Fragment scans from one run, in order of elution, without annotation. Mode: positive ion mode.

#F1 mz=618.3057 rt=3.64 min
> 453.2361 100,
> 293.1980 60,
> 454.2390 29,
> 151.0885 25,
> 471.2475 22,
> 350.2051 16,
> 294.2014 11,
> 368.2163 11,
> 231.0258 9,
> 275.1863 9,
> 145.0367 9,
> 543.2711 9,
> 540.0038 9,
> 351.1977 8,
> 455.2379 8,
> 472.2498 7,
> 307.1602 6,
> 333.1770 6,
> 324.1880 5,
> 525.2600 5,
> 618.3051 5,
> 407.2296 5,
> 357.1375 4,
> 435.2253 4,
> 177.1065 4,
> 369.2143 4,
> 323.1911 3,
> 152.0916 3

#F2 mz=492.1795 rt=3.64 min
> 376.1275 100,
> 492.1797 87,
> 260.0740 51,
> 377.1305 25,
> 117.0273 7,
> 214.0656 6,
> 144.0564 6,
> 318.1187 6,
> 369.1848 5,
> 261.0762 5,
> 194.9827 5,
> 185.0748 5,
> 184.0469 4,
> 157.0250 4,
> 317.1974 4,
> 329.1229 3,
> 200.0484 3,
> 378.1312 3,
> 418.1381 3

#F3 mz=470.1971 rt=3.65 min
> 117.0279 100,
> 105.0422 29,
> 140.0432 21,
> 277.2026 20,
> 192.0822 17,
> 308.1370 17,
> 84.9976 15,
> 295.2154 11,
> 278.2055 11,
> 98.9548 9,
> 137.0716 8,
> 109.0723 7,
> 369.1925 5,
> 146.0715 5,
> 437.2626 4,
> 309.1418 4,
> 133.0763 4,
> 175.0955 4,
> 367.1718 4,
> 106.0460 4,
> 135.0910 4,
> 121.0732 4,
> 147.0927 4,
> 107.0570 4,
> 123.0535 3,
> 118.0309 3,
> 470.1989 3,
> 200.1055 3

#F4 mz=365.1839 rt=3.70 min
> 365.1837 100,
> 105.0417 20,
> 206.0989 12,
> 117.0281 9,
> 146.0726 6,
> 84.9981 2,
> 192.0810 2,
> 349.1621 2,
> 207.1001 2,
> 252.1086 1,
> 297.1266 1,
> 157.0796 1,
> 221.1172 1,
> 234.1214 1,
> 235.1294 1,
> 249.1469 1,
> 106.0451 1,
> 103.0267 1,
> 351.1729 1,
> 102.0271 1,
> 151.0886 1,
> 209.1142 1,
> 307.1115 1,
> 308.1365 1,
> 193.0852 1,
> 111.0517 1,
> 346.2259 1,
> 119.0586 1

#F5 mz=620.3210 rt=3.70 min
> 295.2140 100,
> 540.0036 95,
> 353.2202 36,
> 477.9849 32,
> 558.0149 32,
> 277.2032 27,
> 351.2031 26,
> 296.2168 20,
> 455.2522 19,
> 455.9807 18,
> 473.2621 18,
> 393.9607 17,
> 475.9880 15,
> 365.1837 15,
> 413.9684 14,
> 453.2362 12,
> 293.1609 12,
> 179.0279 11,
> 471.2469 11,
> 415.9651 11,
> 541.0074 10,
> 367.1960 10,
> 351.9508 10,
> 308.0789 9,
> 231.0262 9,
> 327.1894 9,
> 293.1977 9,
> 367.1737 8

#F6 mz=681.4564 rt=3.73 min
> 351.2042 100,
> 353.2200 65,
> 352.2079 23,
> 349.1887 13,
> 354.2232 12,
> 350.1923 3

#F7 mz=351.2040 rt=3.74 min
> 351.2041 100,
> 349.1881 17,
> 291.1432 8,
> 161.0741 2,
> 331.1769 2,
> 292.1473 1,
> 159.0567 1,
> 105.0430 1,
> 189.0713 1,
> 187.0550 1,
> 131.0605 1,
> 145.0773 1,
> 109.0732 1,
> 263.1449 1,
> 333.1895 1,
> 95.0560 1,
> 119.0594 1

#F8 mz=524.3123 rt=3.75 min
> 185.0774 100,
> 421.2451 91,
> 480.3209 81,
> 145.0189 33,
> 422.2475 29,
> 295.2139 28,
> 481.3236 25,
> 127.0065 21,
> 186.0825 17,
> 277.2020 15,
> 478.3076 10,
> 419.2289 8,
> 423.2466 7,
> 482.3217 6,
> 296.2183 6,
> 125.9983 6,
> 187.0749 5,
> 437.2416 4,
> 465.2372 4,
> 524.3169 4,
> 278.2045 3,
> 479.3081 3

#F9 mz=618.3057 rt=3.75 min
> 293.1980 100,
> 151.0882 29,
> 359.1539 22,
> 294.2015 20,
> 540.0029 14,
> 455.2521 11,
> 453.2350 8,
> 473.2621 7,
> 177.0117 6,
> 275.1872 6,
> 295.2106 6,
> 277.2019 5,
> 177.1064 5,
> 477.9845 5,
> 256.1221 4,
> 558.0140 4,
> 475.9899 4,
> 152.0920 4,
> 231.0264 3,
> 349.1888 3,
> 471.2471 3,
> 360.1554 3,
> 393.9621 3

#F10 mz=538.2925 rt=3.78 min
> 435.2252 100,
> 494.2994 94,
> 495.3023 33,
> 436.2286 31,
> 127.0064 23,
> 279.1791 21,
> 417.2123 16,
> 496.3106 16,
> 145.0186 14,
> 437.2332 11,
> 319.1360 10,
> 337.1501 8,
> 492.2866 7,
> 291.1828 7,
> 538.2906 5,
> 186.0844 5,
> 433.2096 5,
> 418.2186 5,
> 338.1500 4,
> 245.0688 4,
> 498.3304 4,
> 451.2194 4,
> 185.0784 4,
> 280.1846 3,
> 202.0799 3,
> 497.3160 3

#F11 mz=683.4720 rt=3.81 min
> 353.2202 100,
> 351.2043 23,
> 354.2234 21,
> 352.2079 5

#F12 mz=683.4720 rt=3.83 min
> 353.2200 100,
> 351.2041 33,
> 354.2232 22,
> 352.2077 7

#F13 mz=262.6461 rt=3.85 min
> 127.0066 100,
> 186.0855 49,
> 230.0782 19,
> 171.0008 10,
> 95.0559 6,
> 93.0399 5,
> 128.0089 5,
> 137.0710 5,
> 185.0776 5,
> 105.0416 5,
> 109.0733 4,
> 187.0877 4,
> 129.0027 4,
> 119.0586 4,
> 133.0756 4,
> 152.9892 4,
> 99.9930 3,
> 147.0927 3,
> 139.0868 3,
> 81.0387 3,
> 165.1049 3,
> 249.2054 3,
> 143.0034 3,
> 121.0741 3

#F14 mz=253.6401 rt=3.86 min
> 127.0064 100,
> 186.0855 43,
> 185.0787 20,
> 109.0742 12,
> 147.0947 10,
> 135.0902 9,
> 95.0546 9,
> 161.1086 8,
> 119.0590 8,
> 135.0571 7,
> 137.0690 7,
> 128.0092 7,
> 230.0787 7,
> 229.0588 7,
> 107.0578 6,
> 211.0468 6,
> 105.0425 6,
> 227.0621 5,
> 165.1059 5,
> 231.0764 5,
> 197.1330 5,
> 93.0398 5,
> 207.1179 5,
> 103.0106 5,
> 149.0751 5,
> 129.0007 4,
> 170.9996 4,
> 149.1097 4

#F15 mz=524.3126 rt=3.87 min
> 480.3206 100,
> 421.2450 45,
> 481.3240 36,
> 145.0190 32,
> 127.0066 25,
> 185.0775 22,
> 422.2482 14,
> 184.0702 10,
> 482.3230 9,
> 277.2015 7,
> 186.0833 7,
> 295.2136 4,
> 423.2477 3,
> 164.0846 3,
> 524.3123 3

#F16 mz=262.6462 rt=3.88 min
> 127.0067 100,
> 186.0851 48,
> 230.0787 23,
> 171.0003 15,
> 128.0092 9,
> 95.0558 6,
> 109.0741 5,
> 93.0410 5,
> 249.2054 5,
> 133.0760 5,
> 147.0932 5,
> 152.9877 5,
> 105.0416 5,
> 185.0774 5,
> 137.0714 4,
> 129.0024 4,
> 119.0593 4,
> 187.0890 4,
> 139.0869 4,
> 121.0751 3,
> 99.9921 3,
> 107.0572 3

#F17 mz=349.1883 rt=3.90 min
> 349.1884 100,
> 263.1460 2,
> 207.0791 1,
> 105.0426 1

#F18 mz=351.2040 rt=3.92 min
> 351.2041 100,
> 349.1883 13

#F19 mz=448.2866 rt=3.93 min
> 234.1684 100,
> 136.0368 70,
> 105.0416 46,
> 137.0211 38,
> 164.0848 20,
> 448.2869 12,
> 235.1714 10,
> 264.1805 9,
> 432.3040 9,
> 277.2014 5,
> 216.1558 5,
> 295.2130 5,
> 106.0453 4

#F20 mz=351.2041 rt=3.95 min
> 351.2040 100,
> 349.1884 55,
> 127.0073 3,
> 333.1931 3,
> 335.2083 2

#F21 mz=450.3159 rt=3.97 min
> 137.0208 100,
> 105.0415 27,
> 432.3041 24,
> 431.2587 20,
> 293.1977 17,
> 234.1682 17,
> 216.1566 13,
> 136.0368 10,
> 164.0841 10,
> 151.0880 8,
> 433.3080 7,
> 138.0236 7,
> 432.2635 6,
> 386.2966 6,
> 277.2021 5,
> 139.0871 5,
> 109.0730 4,
> 235.1706 4,
> 414.2934 4,
> 230.1736 4,
> 294.2012 4,
> 155.0837 3,
> 232.1883 3,
> 106.0451 3,
> 122.0696 3

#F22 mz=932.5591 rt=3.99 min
> 455.2527 100,
> 602.3103 78,
> 456.2552 28,
> 603.3134 28,
> 370.2325 14,
> 604.3116 9,
> 457.2531 8,
> 527.2750 6,
> 295.2137 5,
> 277.2029 4,
> 352.2202 4,
> 371.2347 3

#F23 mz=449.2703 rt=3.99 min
> 164.0848 100,
> 137.0211 75,
> 105.0416 36,
> 336.2070 25,
> 136.0369 14,
> 431.2581 11,
> 165.0883 10,
> 264.1805 9,
> 337.2086 6,
> 276.1808 6,
> 155.0832 5,
> 430.2298 5,
> 138.0239 5,
> 134.0719 5,
> 109.0725 4,
> 129.0443 3,
> 277.1974 3,
> 432.3045 3,
> 293.1987 3,
> 234.1702 3,
> 319.1074 3

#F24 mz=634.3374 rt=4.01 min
> 455.2522 100,
> 487.2778 50,
> 456.2551 34,
> 359.1530 25,
> 351.2043 22,
> 488.2819 15,
> 231.0261 14,
> 352.2197 14,
> 309.1822 13,
> 145.0362 12,
> 129.1016 12,
> 527.2735 11,
> 559.3042 11,
> 97.0722 11,
> 277.2018 10,
> 353.2185 9,
> 326.2033 8,
> 634.3373 8,
> 457.2505 8,
> 283.0055 7,
> 370.2311 6,
> 360.1574 6,
> 602.3115 6,
> 305.1606 6,
> 295.2156 6,
> 256.1210 5,
> 384.2504 5,
> 489.2820 5

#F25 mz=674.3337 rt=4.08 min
> 455.2519 100,
> 456.2553 29,
> 344.1300 22,
> 277.2023 15,
> 352.2206 13,
> 242.1047 12,
> 351.2042 10,
> 295.2143 10,
> 142.0253 10,
> 599.2990 10,
> 457.2541 8,
> 674.3342 7,
> 345.1344 6,
> 137.1076 6,
> 353.2173 5,
> 349.1881 5,
> 335.1960 4,
> 370.2313 4,
> 600.3024 4,
> 249.2058 4,
> 326.2043 3

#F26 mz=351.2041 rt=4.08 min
> 351.2039 100,
> 349.1878 27,
> 335.2077 14,
> 333.1637 6,
> 297.1234 5,
> 279.1124 4,
> 127.0070 3,
> 261.1031 3,
> 279.1463 2,
> 293.1275 2,
> 105.0410 2,
> 107.0552 2,
> 336.2120 1,
> 159.0916 1,
> 315.1540 1,
> 141.1038 1,
> 95.0547 1,
> 311.1402 1,
> 135.0901 1,
> 275.1202 1,
> 295.2125 1,
> 147.0928 1,
> 109.0722 1,
> 331.1737 1,
> 131.0623 1

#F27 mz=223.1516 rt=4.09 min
> 95.0563 100,
> 81.0386 99,
> 79.0229 39,
> 93.0403 33,
> 107.0570 22,
> 109.0731 17,
> 91.0245 17,
> 105.0412 16,
> 67.0208 13,
> 131.0594 10,
> 145.0775 9,
> 119.0584 8,
> 121.0738 7,
> 77.0065 7,
> 96.0588 7,
> 133.0768 6,
> 105.0159 5,
> 129.0438 5,
> 95.0206 5,
> 161.1091 4,
> 207.0127 4,
> 92.0282 4,
> 163.1257 4

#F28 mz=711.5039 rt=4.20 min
> 381.2160 100,
> 353.2200 39,
> 382.2199 27,
> 367.2380 25,
> 383.2305 20,
> 385.1597 14,
> 351.2057 14,
> 335.2101 13,
> 369.1890 7,
> 368.2394 7,
> 354.2231 6,
> 387.1973 6,
> 401.2117 5,
> 365.2179 5,
> 336.2130 4,
> 386.1825 4,
> 293.1951 3,
> 397.2461 3

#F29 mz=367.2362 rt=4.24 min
> 367.2361 100,
> 365.2202 36,
> 351.1752 3,
> 95.0550 2,
> 137.0690 2,
> 105.0422 2,
> 107.0561 2,
> 195.0800 2,
> 93.0394 2,
> 127.0064 2,
> 233.0517 2,
> 333.1628 2,
> 109.0724 2,
> 249.1303 2,
> 161.1083 1,
> 145.0766 1,
> 163.0882 1,
> 350.2941 1,
> 269.1749 1,
> 133.0762 1,
> 349.1341 1,
> 159.0939 1,
> 341.1906 1,
> 247.0719 1,
> 349.2264 1,
> 131.0596 1

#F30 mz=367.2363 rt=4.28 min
> 367.2361 100,
> 365.2196 15,
> 351.1746 2,
> 349.1394 1,
> 109.0725 1,
> 349.2236 1,
> 333.1653 1,
> 157.0793 1,
> 277.2025 1,
> 147.0945 1,
> 159.0932 1,
> 95.0565 1,
> 83.0559 1,
> 129.0451 1,
> 137.0714 1,
> 133.0739 1,
> 209.1144 1,
> 151.0868 1,
> 131.0615 1,
> 139.0866 1,
> 119.0593 1,
> 247.0768 1,
> 166.0707 1,
> 97.0368 1,
> 105.0423 1,
> 347.1370 1,
> 123.0928 1,
> 163.0947 1

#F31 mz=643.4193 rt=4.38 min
> 333.1929 100,
> 335.2082 43,
> 334.1963 21,
> 337.2238 10,
> 336.2116 6

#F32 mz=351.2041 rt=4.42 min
> 351.2039 100,
> 211.0744 13,
> 245.0534 8,
> 227.0408 7,
> 263.0650 4,
> 228.0441 2,
> 349.1880 2,
> 246.0573 2,
> 209.0286 2,
> 191.0172 2,
> 181.1009 2,
> 107.0579 2,
> 335.1805 2,
> 81.0380 1,
> 95.0552 1,
> 264.0653 1,
> 251.1488 1,
> 119.0587 1,
> 161.1109 1,
> 105.0408 1,
> 147.0928 1,
> 212.0795 1,
> 151.0877 1,
> 210.0332 1,
> 259.1931 1,
> 133.0764 1,
> 173.0744 1,
> 93.0389 1

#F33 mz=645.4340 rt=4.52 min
> 335.2084 100,
> 333.1927 56,
> 337.2241 52,
> 336.2119 14,
> 334.1964 11,
> 295.2136 9,
> 338.2274 5,
> 277.2021 4

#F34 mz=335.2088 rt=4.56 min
> 335.2080 100,
> 95.0562 12,
> 179.1219 9,
> 81.0387 8,
> 109.0736 7,
> 333.1919 4,
> 133.0767 4,
> 93.0395 3,
> 79.0234 3,
> 123.0905 3,
> 105.0427 3,
> 67.0210 3,
> 83.0542 3,
> 107.0593 2,
> 119.0576 2,
> 121.0765 2,
> 147.0930 2,
> 109.0362 2,
> 69.0370 2,
> 91.0249 2,
> 127.0051 2,
> 123.0529 2,
> 209.0967 2,
> 163.1254 1,
> 135.0913 1,
> 137.1085 1,
> 264.1457 1,
> 135.0574 1

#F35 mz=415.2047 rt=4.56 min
> 119.0588 100,
> 135.0555 18,
> 120.0625 12,
> 107.0576 8,
> 105.0416 6,
> 91.0241 4,
> 127.0068 4

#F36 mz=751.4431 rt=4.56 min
> 437.1875 100,
> 438.1913 27,
> 335.2085 21,
> 437.2420 5,
> 439.1936 4,
> 336.2111 4

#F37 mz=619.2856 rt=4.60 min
> 283.0051 100,
> 540.0043 53,
> 337.2630 38,
> 477.9841 20,
> 558.0153 15,
> 475.9893 11,
> 338.2657 11,
> 619.2832 11,
> 393.9626 10,
> 335.2094 10,
> 455.9810 8,
> 415.9662 7,
> 284.0083 6,
> 331.9446 6,
> 413.9692 6,
> 264.9919 5,
> 541.0068 5,
> 305.1952 4,
> 351.9494 4,
> 289.9303 4,
> 337.2245 3,
> 109.0740 3

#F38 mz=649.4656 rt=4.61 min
> 337.2246 100,
> 338.2279 19,
> 335.2087 14,
> 297.2300 4

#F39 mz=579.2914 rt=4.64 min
> 154.9872 100,
> 337.2627 38,
> 263.2216 26,
> 98.9552 18,
> 245.2104 10,
> 338.2653 10,
> 95.0560 9,
> 109.0732 8,
> 317.0508 7,
> 123.0902 6,
> 264.2254 5,
> 161.1096 5,
> 81.0381 4,
> 149.1094 4,
> 163.1257 4,
> 133.0753 4,
> 121.0741 4,
> 175.1267 4,
> 147.0932 4,
> 135.0914 4,
> 155.9908 3,
> 137.1075 3,
> 93.0404 3

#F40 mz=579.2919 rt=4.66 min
> 154.9874 100,
> 337.2633 37,
> 263.2224 20,
> 98.9548 15,
> 245.2103 10,
> 338.2658 10,
> 95.0558 9,
> 109.0731 8,
> 81.0388 6,
> 123.0904 6,
> 317.0497 6,
> 149.1096 5,
> 175.1272 5,
> 121.0751 5,
> 264.2236 5,
> 335.2098 4,
> 147.0924 4,
> 161.1097 4,
> 138.0669 4,
> 107.0580 4,
> 133.0759 4,
> 163.1259 3

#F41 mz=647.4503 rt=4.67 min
> 335.2085 100,
> 336.2119 22,
> 333.1924 17,
> 331.1764 6,
> 337.2219 6,
> 332.1810 5,
> 334.1962 3

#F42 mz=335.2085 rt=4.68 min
> 335.2080 100,
> 333.1921 42,
> 137.0352 6,
> 107.0576 5,
> 319.2155 4,
> 91.0239 3,
> 95.0565 3,
> 79.0239 3,
> 105.0420 3,
> 109.0741 3,
> 109.0347 3,
> 194.1019 3,
> 135.0548 2,
> 67.0202 2,
> 151.0526 2,
> 294.2318 2,
> 179.1250 2,
> 263.1517 2,
> 123.0530 2,
> 81.0375 2,
> 135.0921 2,
> 163.0900 2,
> 119.0596 2,
> 97.0715 2,
> 127.0065 2,
> 133.0725 2,
> 177.1053 2,
> 186.0858 2

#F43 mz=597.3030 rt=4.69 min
> 337.2633 100,
> 338.2671 30,
> 154.9863 16,
> 263.2225 8,
> 95.0560 6,
> 98.9553 5,
> 335.0618 4,
> 595.3446 4,
> 81.0386 4,
> 562.2622 4,
> 261.0213 4,
> 172.9977 3,
> 339.2674 3,
> 245.2101 3,
> 335.2080 3

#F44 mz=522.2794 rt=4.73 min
> 337.2630 100,
> 338.2663 24,
> 154.9872 14,
> 172.9995 14,
> 350.2585 12,
> 263.2217 11,
> 98.9552 10,
> 88.0091 8,
> 95.0561 5,
> 106.0216 5,
> 245.2107 4,
> 109.0734 4,
> 351.2630 3,
> 339.2701 3,
> 81.0386 3

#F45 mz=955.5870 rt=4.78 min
> 337.2632 100,
> 338.2663 21,
> 478.2881 14,
> 184.0532 7,
> 542.3215 4,
> 536.2961 4,
> 495.3021 3,
> 520.3386 3,
> 102.0263 3

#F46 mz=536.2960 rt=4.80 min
> 102.0264 100,
> 337.2631 94,
> 338.2657 18,
> 369.1853 17,
> 335.2085 14,
> 364.2753 10,
> 401.2121 7,
> 534.3120 6,
> 95.0562 6,
> 351.1885 6,
> 109.0742 5,
> 81.0396 5,
> 367.2368 4,
> 120.0383 4,
> 387.1954 4,
> 274.0479 4,
> 123.0555 4,
> 533.3162 4,
> 295.2116 4,
> 333.1873 4,
> 473.1909 4,
> 337.2122 3,
> 195.0795 3,
> 336.2134 3,
> 534.2707 3,
> 261.2057 3,
> 139.0884 3,
> 105.0419 3

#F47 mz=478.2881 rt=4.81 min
> 337.2630 100,
> 338.2662 24,
> 306.2669 18,
> 95.0561 5,
> 263.2218 4,
> 307.2703 4,
> 154.9873 4,
> 109.0730 3,
> 339.2694 3,
> 172.9995 3,
> 81.0389 3

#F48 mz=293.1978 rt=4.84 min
> 151.0881 100,
> 293.1982 77,
> 95.0200 13,
> 152.0913 9,
> 165.1051 7,
> 177.1061 5,
> 81.0022 5,
> 121.0387 4,
> 95.0557 4,
> 93.0396 4,
> 91.0245 3,
> 81.0388 3,
> 105.0412 3

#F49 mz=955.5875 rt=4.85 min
> 520.3359 100,
> 337.2643 52,
> 542.3195 44,
> 104.0781 39,
> 478.2879 39,
> 521.3417 35,
> 369.1855 30,
> 483.2459 27,
> 184.0542 25,
> 663.4160 18,
> 338.2654 15,
> 543.3235 14,
> 479.2948 11,
> 544.3309 11,
> 481.2898 10,
> 460.2762 10,
> 387.1977 9,
> 661.3915 9,
> 798.9822 8,
> 647.4330 8,
> 293.1947 7,
> 417.2328 7,
> 799.4878 7,
> 522.3381 7,
> 539.3065 7,
> 664.4226 6,
> 457.2281 5,
> 335.2108 5

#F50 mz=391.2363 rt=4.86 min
> 391.2362 100,
> 369.1846 12,
> 351.1753 5,
> 387.1990 4,
> 154.9870 3,
> 333.1636 3,
> 107.0563 3,
> 370.1876 3,
> 247.0657 3,
> 179.1224 2,
> 105.0426 2,
> 389.2218 2,
> 349.1621 2,
> 229.0578 2,
> 205.1413 2,
> 98.9549 1,
> 376.2398 1,
> 93.0401 1,
> 184.0513 1,
> 277.2064 1,
> 341.1964 1,
> 346.2294 1,
> 67.0216 1,
> 334.1646 1,
> 357.2030 1,
> 135.0871 1,
> 119.0562 1,
> 248.1376 1

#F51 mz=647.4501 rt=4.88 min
> 335.2082 100,
> 335.1732 28,
> 337.2232 25,
> 337.2623 23,
> 336.2114 21,
> 333.1930 15,
> 334.1963 8,
> 336.1786 6,
> 338.2276 4

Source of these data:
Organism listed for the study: Several mushrooms species
MS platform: impact HD
Extract: methanol
Material: mushroom fruiting body tissue
Setting: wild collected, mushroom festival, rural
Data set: Mount Pisgah Mushrooms 2019 Samples
